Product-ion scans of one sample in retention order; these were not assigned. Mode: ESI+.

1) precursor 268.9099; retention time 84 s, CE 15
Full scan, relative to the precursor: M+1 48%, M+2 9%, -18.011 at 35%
m/z	intensità
56.0291	21
114.9671	13
131.9885	29
132.9051	59
141.8748	13
150.9145	100
168.9251	31
193.8697	22
194.9398	13
210.8798	44

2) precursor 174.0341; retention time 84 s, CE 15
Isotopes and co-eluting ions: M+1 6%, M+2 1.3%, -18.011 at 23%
m/z	intensità
72.9370	47
97.9350	30
113.9635	28
115.0893	77
116.9317	55
120.9550	55
128.0519	25
133.0617	49
138.9514	100
154.9979	36

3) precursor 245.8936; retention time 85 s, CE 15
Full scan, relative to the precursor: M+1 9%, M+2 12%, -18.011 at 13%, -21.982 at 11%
m/z	intensità
97.9808	79
112.9670	62
130.9286	51
163.9612	49
165.9184	62
167.9150	94
170.9150	64
184.9021	54
185.9286	51
214.9326	100

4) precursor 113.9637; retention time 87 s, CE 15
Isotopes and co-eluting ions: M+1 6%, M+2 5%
m/z	intensità
59.9632	79
73.9373	96
74.9141	79
82.0604	65
98.0931	100
99.9100	75

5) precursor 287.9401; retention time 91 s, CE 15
m/z	intensità
91.9204	55
130.9071	52
132.9044	91
136.0597	70
150.9168	100
172.8634	60
209.8705	94
210.8850	67
210.9491	83
267.9370	80

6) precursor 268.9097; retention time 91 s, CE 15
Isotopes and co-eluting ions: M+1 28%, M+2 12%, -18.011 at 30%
m/z	intensità
130.9059	32
132.9040	100
149.9080	28
150.9162	40
168.9243	41
192.8736	35
210.8826	37
211.8804	68
230.8762	41
246.9007	29

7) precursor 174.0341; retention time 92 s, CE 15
m/z	intensità
80.9909	58
114.9595	48
127.9039	100
127.9922	48
130.0319	71
130.9797	68
132.9010	94
156.9617	77

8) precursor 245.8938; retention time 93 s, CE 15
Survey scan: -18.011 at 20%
m/z	intensità
84.9623	85
131.0718	50
148.9188	93
149.9109	74
166.9318	100
179.8961	93
184.8870	39
206.8333	72
206.9492	46
241.8454	41

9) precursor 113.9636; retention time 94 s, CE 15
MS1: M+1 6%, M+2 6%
m/z	intensità
52.6168	87
56.6820	51
58.9679	49
62.1193	73
84.4036	100
84.6175	73
88.4339	75
90.7716	51
102.8222	60
109.5978	62

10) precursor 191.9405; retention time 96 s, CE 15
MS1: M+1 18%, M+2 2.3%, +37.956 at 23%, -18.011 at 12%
m/z	intensità
72.9361	59
107.0466	100
132.9030	41
133.9080	68
134.8940	39
135.0457	49
138.9395	37
151.1548	37
168.9205	56

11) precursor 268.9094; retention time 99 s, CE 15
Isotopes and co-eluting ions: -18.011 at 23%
m/z	intensità
90.1112	17
132.9054	100
150.9110	41
151.9247	21
158.9921	28
168.9229	24
186.9315	26
191.8625	21
194.9404	29
210.8837	75

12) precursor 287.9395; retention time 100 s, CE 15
m/z	intensità
113.9789	19
132.9036	35
148.9316	16
156.8664	22
192.8750	19
209.8739	100
210.8708	17
210.8808	36
227.8819	29
228.8887	16

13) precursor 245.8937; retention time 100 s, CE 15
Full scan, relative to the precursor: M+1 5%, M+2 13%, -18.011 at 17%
m/z	intensità
72.9378	56
130.9129	44
132.9060	91
140.1218	88
148.9199	65
167.1506	56
167.9185	44
171.9251	100
176.9271	76
183.9072	56

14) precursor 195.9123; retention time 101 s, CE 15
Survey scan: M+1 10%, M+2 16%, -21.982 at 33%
m/z	intensità
59.0477	100
84.9583	49
109.9009	36
118.9213	57
120.9545	31
130.8980	39
130.9781	61
135.0450	29
138.9652	47
156.9618	35

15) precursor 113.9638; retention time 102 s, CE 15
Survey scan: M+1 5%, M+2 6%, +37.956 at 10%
m/z	intensità
51.4343	46
59.6403	46
66.2459	58
70.1657	75
76.6948	69
79.3646	33
80.3471	58
88.8458	44
97.1214	56
111.7780	100

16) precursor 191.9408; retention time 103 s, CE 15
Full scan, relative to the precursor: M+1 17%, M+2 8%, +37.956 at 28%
m/z	intensità
77.0896	18
104.9573	42
107.0480	100
117.9707	22
132.9015	71
132.9057	76
134.8975	23
135.0435	40
150.9141	72
168.9180	20

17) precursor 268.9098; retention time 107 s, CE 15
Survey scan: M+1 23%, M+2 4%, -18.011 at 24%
m/z	intensità
132.9052	66
149.9063	64
150.0091	36
150.9108	100
150.9160	48
168.9218	42
192.8706	99
194.9458	36
210.8770	43
210.8825	81

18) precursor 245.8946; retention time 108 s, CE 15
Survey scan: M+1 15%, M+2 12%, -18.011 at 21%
m/z	intensità
80.8769	41
112.9868	42
126.9328	45
130.9131	35
132.9046	78
132.9111	53
149.9059	43
150.9189	100
167.9177	62
228.0115	38

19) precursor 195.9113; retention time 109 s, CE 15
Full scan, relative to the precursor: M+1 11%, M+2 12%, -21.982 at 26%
m/z	intensità
92.0584	45
102.0458	46
116.9328	87
116.9670	100
127.8884	45
136.1123	82
138.9620	42
153.0718	50
156.0438	50
157.9584	63

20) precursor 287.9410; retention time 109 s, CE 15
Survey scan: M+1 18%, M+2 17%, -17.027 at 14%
m/z	intensità
97.0280	45
112.9670	25
150.9155	31
180.8647	29
189.9472	28
209.8745	100
210.8858	34
211.8481	29
223.8734	28
245.8972	30

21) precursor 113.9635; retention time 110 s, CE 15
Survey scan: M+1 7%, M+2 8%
m/z	intensità
53.6451	57
57.0654	59
58.2168	49
64.5990	92
68.2513	69
72.0791	57
84.6203	51
96.2940	100
96.3123	65
109.6842	73

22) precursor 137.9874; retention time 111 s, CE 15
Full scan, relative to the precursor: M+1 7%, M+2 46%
m/z	intensità
55.9339	61
98.9631	100
99.1730	34
100.9559	71

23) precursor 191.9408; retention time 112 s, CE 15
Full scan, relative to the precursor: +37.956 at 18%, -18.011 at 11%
m/z	intensità
107.0493	100
112.8753	12
128.9090	9
132.9038	47
135.0436	12
150.0348	19
150.9098	10
153.9098	17

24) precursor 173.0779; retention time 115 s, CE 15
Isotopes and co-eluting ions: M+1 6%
m/z	intensità
93.9246	50
100.9336	68
116.0504	76
123.0320	59
141.0780	71
143.1577	59
145.0856	100
155.9294	70
158.0935	59
165.9462	88

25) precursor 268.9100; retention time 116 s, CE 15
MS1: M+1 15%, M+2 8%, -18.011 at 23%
m/z	intensità
72.9390	55
132.9052	100
149.9056	45
150.9161	92
167.9181	68
181.1468	76
210.8767	95
210.8851	45
211.2571	39
262.2964	46

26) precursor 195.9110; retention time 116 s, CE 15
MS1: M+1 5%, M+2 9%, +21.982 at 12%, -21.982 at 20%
m/z	intensità
71.9568	100
72.9369	45
88.9370	41
114.9852	44
120.9528	70
136.0843	46
138.9547	41
156.9586	41
161.8891	56
181.0439	41

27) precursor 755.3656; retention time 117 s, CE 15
m/z	intensità
121.0844	80
129.1014	80
159.0907	100
214.1952	73
234.0868	91
534.2587	71
627.6820	73
646.3365	91
701.1183	93
704.0101	76

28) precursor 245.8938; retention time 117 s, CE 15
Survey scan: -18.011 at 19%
m/z	intensità
86.9536	66
124.8941	95
132.9012	53
138.9161	63
148.9108	63
149.9034	85
150.9134	100
166.9307	88
204.8360	51
233.8845	58

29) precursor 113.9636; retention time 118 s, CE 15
m/z	intensità
51.5348	21
58.5516	27
73.4626	33
79.5976	50
95.7063	97
98.2793	24
98.4007	46
104.1024	100
111.5891	31
112.3800	41

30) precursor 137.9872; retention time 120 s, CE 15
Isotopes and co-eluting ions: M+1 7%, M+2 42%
m/z	intensità
55.9336	31
96.0783	29
96.9613	100
97.0762	40
98.0920	22
98.9597	22

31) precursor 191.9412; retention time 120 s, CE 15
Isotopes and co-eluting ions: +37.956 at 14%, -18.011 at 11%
m/z	intensità
65.9696	18
108.0523	25
112.9902	25
123.1641	28
133.0632	19
135.0461	100
150.9163	39
151.9156	45
151.9313	80
152.9013	18

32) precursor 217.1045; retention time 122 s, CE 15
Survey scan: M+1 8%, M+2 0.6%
m/z	intensità
81.0696	38
113.1110	40
115.0532	40
116.9338	39
129.8843	51
135.9136	46
150.9145	66
160.1533	44
188.0984	100
205.0188	51

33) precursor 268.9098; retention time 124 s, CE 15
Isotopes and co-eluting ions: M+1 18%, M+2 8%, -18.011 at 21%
m/z	intensità
132.9040	54
132.9078	56
150.9144	74
155.0016	56
174.9009	47
194.8753	35
210.8810	100
212.9482	38
214.1210	42
255.9075	49

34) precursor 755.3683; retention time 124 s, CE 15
m/z	intensità
346.0566	63
408.3973	59
441.1607	44
454.8037	41
586.6796	65
592.3915	70
617.5933	48
637.2171	46
666.7034	87
685.6314	100

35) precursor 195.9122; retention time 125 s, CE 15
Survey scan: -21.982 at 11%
m/z	intensità
72.9368	66
89.9392	30
108.0529	38
116.9690	46
120.9549	62
136.9207	32
139.9511	55
141.0689	32
156.8899	34
156.9744	100

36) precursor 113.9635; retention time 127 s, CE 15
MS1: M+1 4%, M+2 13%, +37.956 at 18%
m/z	intensità
52.0691	94
64.9943	45
76.9251	100
76.9584	67
84.9711	42
89.0225	67
95.0613	58
103.9554	58
105.9293	64
106.9615	53

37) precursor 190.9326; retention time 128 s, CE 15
m/z	intensità
114.9521	49
128.9427	60
130.9234	39
132.9018	100
132.9055	47
158.0680	60
168.8696	51
177.1132	65

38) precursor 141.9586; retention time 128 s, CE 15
m/z	intensità
100.9558	41
123.7664	100

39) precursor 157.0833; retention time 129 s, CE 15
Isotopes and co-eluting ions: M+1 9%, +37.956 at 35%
m/z	intensità
76.9324	47
112.9902	89
115.9631	100
132.0677	76

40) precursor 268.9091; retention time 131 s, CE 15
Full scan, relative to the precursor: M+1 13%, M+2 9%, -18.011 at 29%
m/z	intensità
132.9047	99
144.0794	100
155.8604	44
184.9451	51
188.0970	57
192.8725	90
192.9249	46
208.9019	44
210.8782	51
229.8881	56

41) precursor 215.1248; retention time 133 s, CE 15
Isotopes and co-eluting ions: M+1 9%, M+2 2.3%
m/z	intensità
55.9367	54
103.0540	54
116.9339	100
116.9978	58
118.0684	73
118.9187	73
134.9005	65
136.9403	73
141.0031	73
146.1010	77

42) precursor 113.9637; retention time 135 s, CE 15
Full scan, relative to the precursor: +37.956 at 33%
m/z	intensità
64.9714	100
66.9004	75
86.9786	60
89.9313	53
92.8995	93
95.8935	93
98.9193	50

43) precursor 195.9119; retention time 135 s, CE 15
m/z	intensità
72.9371	43
113.9826	60
114.9624	58
116.9523	37
116.9620	62
116.9698	37
117.9349	49
156.9656	66
156.9722	100
180.0456	35

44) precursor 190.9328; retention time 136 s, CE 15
m/z	intensità
88.0228	56
91.0530	65
97.9273	62
107.0520	100
116.9697	94
136.0478	59
136.1152	59
148.9193	97
149.9051	59
169.9195	85

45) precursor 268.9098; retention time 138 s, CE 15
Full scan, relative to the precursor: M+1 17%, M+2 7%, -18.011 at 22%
m/z	intensità
132.9052	52
139.8657	74
148.9279	94
156.0408	49
165.8317	55
192.8995	71
204.1455	65
210.8827	100
224.0869	75
226.9579	63

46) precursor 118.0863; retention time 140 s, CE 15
m/z	intensità
90.6641	85
97.6683	80
118.0877	100

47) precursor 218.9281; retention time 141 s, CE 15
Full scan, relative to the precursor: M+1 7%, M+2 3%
m/z	intensità
118.9199	66
133.9123	36
136.9185	53
141.0236	34
143.0707	60
149.9239	53
151.9219	47
167.9222	51
192.0774	77
205.0877	100

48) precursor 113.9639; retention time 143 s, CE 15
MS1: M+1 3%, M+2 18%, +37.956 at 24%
m/z	intensità
70.9590	57
82.9527	27
90.1041	100
107.0580	40
107.8735	37
110.0574	31
110.9035	23

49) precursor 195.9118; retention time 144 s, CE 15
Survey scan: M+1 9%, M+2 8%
m/z	intensità
55.9343	25
72.9354	44
96.9623	39
109.9438	36
113.9618	100
113.9657	54
115.9646	61
117.0440	36
132.9043	35
138.9469	32

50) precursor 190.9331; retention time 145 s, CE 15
m/z	intensità
91.0551	31
107.0490	39
109.9630	29
131.9743	35
132.8996	58
132.9037	100
135.0420	60
160.9386	53
166.8781	29

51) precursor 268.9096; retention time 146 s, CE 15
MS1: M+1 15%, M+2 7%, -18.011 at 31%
m/z	intensità
96.9096	62
149.9081	77
150.9164	53
176.8476	100
187.0750	55
198.9298	62
208.9580	95
226.1174	65
246.0903	53
248.1646	83

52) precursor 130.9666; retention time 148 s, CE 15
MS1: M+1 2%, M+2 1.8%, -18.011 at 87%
m/z	intensità
84.9459	100
89.0028	92

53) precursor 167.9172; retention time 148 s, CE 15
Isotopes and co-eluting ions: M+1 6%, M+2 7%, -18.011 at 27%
m/z	intensità
71.9289	29
84.9590	69
84.9623	16
85.8896	39
89.9400	67
106.0676	84
112.9579	100
153.0729	86
154.0660	65
157.0911	71

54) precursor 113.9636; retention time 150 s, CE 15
m/z	intensità
54.9832	29
69.8902	37
83.9716	58
102.0680	100
102.9583	33
111.8559	75
112.0838	81

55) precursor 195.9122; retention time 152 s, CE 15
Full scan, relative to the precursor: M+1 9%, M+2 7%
m/z	intensità
72.9366	100
96.9616	74
113.9621	53
118.9206	67
120.9503	71
132.9035	56
151.0588	59
156.8892	56
166.0760	62
178.0020	56

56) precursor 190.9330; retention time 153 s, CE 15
m/z	intensità
77.0398	53
83.0173	17
107.0490	35
131.9601	29
135.0413	25
141.1088	21
150.9151	100

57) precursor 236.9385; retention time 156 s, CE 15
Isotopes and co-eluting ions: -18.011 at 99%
m/z	intensità
132.9037	55
133.9122	100
134.9134	23
149.9053	63
150.9169	41
151.9195	36
151.9246	26
156.8911	26
174.9197	21
190.9308	20

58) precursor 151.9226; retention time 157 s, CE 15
m/z	intensità
72.9375	82
73.0715	25
98.9619	100
111.9682	40
113.9641	92
126.0701	30
135.1004	35

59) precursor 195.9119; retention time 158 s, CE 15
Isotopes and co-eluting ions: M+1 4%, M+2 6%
m/z	intensità
79.9110	76
83.0518	70
84.0514	100
96.9615	67
124.9068	70
126.0471	100
136.0464	91
161.1944	88
170.9155	85
191.8854	76

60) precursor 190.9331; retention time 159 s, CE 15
m/z	intensità
68.9440	100
72.9352	60
107.0481	39
135.9851	42
150.9083	74
152.0597	68
152.9102	39

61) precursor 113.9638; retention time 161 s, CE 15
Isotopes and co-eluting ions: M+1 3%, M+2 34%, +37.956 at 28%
m/z	intensità
54.0190	85
100.4789	100

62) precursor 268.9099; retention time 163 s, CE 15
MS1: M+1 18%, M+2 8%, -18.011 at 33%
m/z	intensità
63.0759	64
67.9990	53
74.9178	67
167.9168	76
169.9052	76
180.9205	67
182.9353	100
210.8798	82
216.9852	56
225.1672	51

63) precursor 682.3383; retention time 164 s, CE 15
m/z	intensità
131.0803	49
302.6855	100
344.8224	43
392.6791	43
414.7666	69
416.9559	81
431.2175	73
476.2288	48
477.3984	39
481.7567	48

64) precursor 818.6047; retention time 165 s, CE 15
m/z	intensità
84.0453	33
220.7910	27
527.9688	29
552.5355	30
678.4578	39
683.3485	100
703.1416	73
749.8798	35
791.8608	46
816.8618	42

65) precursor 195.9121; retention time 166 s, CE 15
m/z	intensità
60.9084	60
67.9215	60
72.9378	81
113.9639	56
114.0044	58
116.9677	79
116.9767	87
117.9334	60
124.1045	83
138.8817	100

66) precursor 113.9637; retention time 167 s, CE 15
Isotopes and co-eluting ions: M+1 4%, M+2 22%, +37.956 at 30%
m/z	intensità
70.1946	100
90.6964	58
107.1198	45

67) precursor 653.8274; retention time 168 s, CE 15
m/z	intensità
86.0981	57
116.9363	59
199.1799	85
314.0252	57
325.1497	69
352.9752	56
395.2118	76
407.7336	56
453.1122	100
458.2079	83

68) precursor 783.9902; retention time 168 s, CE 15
m/z	intensità
74.0972	96
231.0824	47
386.9126	66
398.8741	45
459.2475	100
510.7809	62
713.3085	56
718.3198	45
733.7426	83
774.9225	59

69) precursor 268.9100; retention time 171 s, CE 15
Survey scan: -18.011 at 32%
m/z	intensità
145.0902	54
149.9057	44
156.8918	77
192.8723	100
202.8948	52
210.8806	66
210.8850	42
211.8801	51
212.8765	63
240.0990	45

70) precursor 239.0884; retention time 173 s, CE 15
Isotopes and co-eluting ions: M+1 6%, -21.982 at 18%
m/z	intensità
118.9086	46
133.9125	71
134.9029	100
134.9109	54
139.8840	27
150.9136	40
152.9231	32
167.9224	26
173.9315	68
174.8982	62

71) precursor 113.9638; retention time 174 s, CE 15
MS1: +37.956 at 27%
m/z	intensità
52.4040	52
52.5604	50
58.3063	60
61.9221	100
63.3974	47
91.2282	57
91.3764	64
110.7136	58
111.7970	60
113.9612	48

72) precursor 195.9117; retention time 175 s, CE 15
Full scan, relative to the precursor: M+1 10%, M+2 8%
m/z	intensità
69.9337	73
75.9350	73
100.0476	100
112.9659	61
113.9612	81
115.9665	74
117.9358	70
133.9024	65
136.9299	83
157.9777	87

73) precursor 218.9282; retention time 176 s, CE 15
m/z	intensità
104.9564	25
118.9199	100
122.0848	16
128.0654	29
132.9080	17
150.0396	20
162.9359	17
168.9237	23
173.9772	24
180.0632	23

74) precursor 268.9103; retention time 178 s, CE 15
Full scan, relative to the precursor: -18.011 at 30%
m/z	intensità
97.1002	82
105.8722	96
114.0778	69
121.9467	87
168.8684	100
180.0555	67
209.8727	70
210.8807	96
245.0728	62
247.0656	71

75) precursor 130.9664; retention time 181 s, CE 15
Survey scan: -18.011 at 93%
m/z	intensità
72.9382	52
83.9381	65
91.0550	100
97.9534	66
115.9654	90

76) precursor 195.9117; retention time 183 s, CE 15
m/z	intensità
72.9357	66
93.0614	86
96.9622	52
111.1278	96
115.9388	64
136.9680	66
152.1526	52
172.0886	70
182.8719	61
188.2345	100

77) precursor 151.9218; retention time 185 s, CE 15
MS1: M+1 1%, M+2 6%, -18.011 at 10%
m/z	intensità
72.9353	100
111.9680	83
113.9633	91
115.8776	86

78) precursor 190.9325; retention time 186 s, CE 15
m/z	intensità
96.0818	69
109.0270	49
131.0307	52
132.9029	100
135.0447	53
138.9216	50
156.8246	54
161.8321	75
180.8765	46
182.8659	52

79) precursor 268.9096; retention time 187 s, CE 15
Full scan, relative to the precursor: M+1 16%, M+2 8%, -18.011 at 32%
m/z	intensità
107.0494	70
139.8636	100
139.8866	63
149.0279	65
155.8586	63
172.0828	74
174.9010	51
192.8704	49
210.8790	56
224.8781	79

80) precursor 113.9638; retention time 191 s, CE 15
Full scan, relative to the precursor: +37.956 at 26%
m/z	intensità
53.9590	91
67.9903	72
74.9176	100
92.9205	69
99.9111	90
100.9529	47
106.0741	100
111.0320	75

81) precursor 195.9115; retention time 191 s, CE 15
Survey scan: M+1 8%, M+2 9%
m/z	intensità
98.9761	58
108.9573	100
113.9649	39
114.9333	71
122.9507	61
137.1318	74
138.9497	66
151.0526	95
159.0851	61
182.0953	50

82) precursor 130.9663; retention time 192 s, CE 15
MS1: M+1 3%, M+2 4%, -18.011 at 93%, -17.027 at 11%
m/z	intensità
104.0661	100

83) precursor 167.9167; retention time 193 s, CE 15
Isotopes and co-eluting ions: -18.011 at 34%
m/z	intensità
71.9298	31
72.9370	44
92.0483	66
131.9765	100

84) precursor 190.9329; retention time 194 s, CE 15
m/z	intensità
85.9666	36
87.0479	36
107.0533	38
118.1590	53
124.9192	41
130.9030	35
132.9064	100
171.0585	37
173.8875	59
186.9803	41

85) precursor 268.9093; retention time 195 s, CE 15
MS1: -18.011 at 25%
m/z	intensità
115.0533	48
118.0675	49
166.9309	64
195.0126	51
198.9300	74
199.9238	47
210.8846	100
222.9557	77
227.2677	75
228.8881	53

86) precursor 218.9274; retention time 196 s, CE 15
m/z	intensità
109.0095	100
128.0631	60
133.9121	72
136.9301	64
136.9343	59
140.9587	64
151.9247	83
153.0707	62
160.0899	72
163.8982	68

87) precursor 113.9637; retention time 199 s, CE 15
m/z	intensità
54.0546	57
59.9174	73
60.9206	100
63.0916	59
71.9994	95
72.8850	51
72.9250	59
83.9742	70
90.0257	61
101.0377	54

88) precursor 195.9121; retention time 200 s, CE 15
m/z	intensità
72.9380	21
113.9633	100
116.9699	22
120.9526	48
134.0880	20
140.8990	32
143.0762	45
166.0022	16

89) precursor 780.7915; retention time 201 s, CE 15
m/z	intensità
52.0723	28
141.0663	28
451.1831	27
488.0613	32
646.3600	34
652.5704	27
714.6999	45
721.4647	30
775.8533	40
780.7903	100

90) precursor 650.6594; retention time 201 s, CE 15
m/z	intensità
84.0452	66
102.0552	100
136.0540	64
269.7426	95
329.3082	93
340.2500	66
378.7806	64
459.2612	91
592.9559	68
602.5871	73

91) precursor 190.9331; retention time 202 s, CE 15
m/z	intensità
69.9576	49
85.9685	40
116.8645	58
140.1261	100
142.9058	75
157.8404	85
168.9238	65
186.1315	66
186.2417	58
188.7767	45

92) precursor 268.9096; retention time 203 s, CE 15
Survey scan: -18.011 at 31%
m/z	intensità
138.1036	83
139.8676	38
171.8529	42
181.0747	49
190.8906	42
208.8627	35
214.2474	35
228.1119	51
228.8912	100
237.8193	39

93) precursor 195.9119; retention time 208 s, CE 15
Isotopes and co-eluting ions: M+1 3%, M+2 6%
m/z	intensità
72.9380	99
106.9590	42
109.9676	29
113.9642	100
115.9655	72
117.9350	37
120.9542	75
130.9525	92
138.9633	37
178.0605	31

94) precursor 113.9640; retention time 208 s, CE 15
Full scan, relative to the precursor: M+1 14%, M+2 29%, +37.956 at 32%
m/z	intensità
95.5015	100

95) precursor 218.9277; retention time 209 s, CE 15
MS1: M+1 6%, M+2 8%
m/z	intensità
115.0534	100
120.9518	46
132.9036	53
133.9108	38
136.9323	28
139.9651	36
169.8137	38
203.0767	44

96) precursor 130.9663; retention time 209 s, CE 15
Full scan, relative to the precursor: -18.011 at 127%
m/z	intensità
100.9581	91
115.9670	100

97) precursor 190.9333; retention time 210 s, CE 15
m/z	intensità
55.9163	59
77.9750	68
104.0990	95
107.0489	64
132.0273	77
135.0418	100
150.9124	86
161.1967	89
165.0181	64
174.7850	70

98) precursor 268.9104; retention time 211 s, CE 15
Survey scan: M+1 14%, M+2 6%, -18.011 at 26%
m/z	intensità
105.0705	52
127.1003	78
166.0869	68
167.9169	78
178.9063	48
183.9345	51
205.7702	51
209.8747	63
228.9153	46
239.8100	100

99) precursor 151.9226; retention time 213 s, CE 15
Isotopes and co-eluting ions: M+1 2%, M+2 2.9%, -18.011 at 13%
m/z	intensità
72.9376	38
86.7383	100
113.9657	24
116.9278	17

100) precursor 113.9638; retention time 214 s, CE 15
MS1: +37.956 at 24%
m/z	intensità
65.9611	42
71.8844	52
76.0742	75
93.8690	100
103.0795	52
107.1095	56
108.0827	44
111.9219	63

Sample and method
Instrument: Waters SYNAPT G2-S
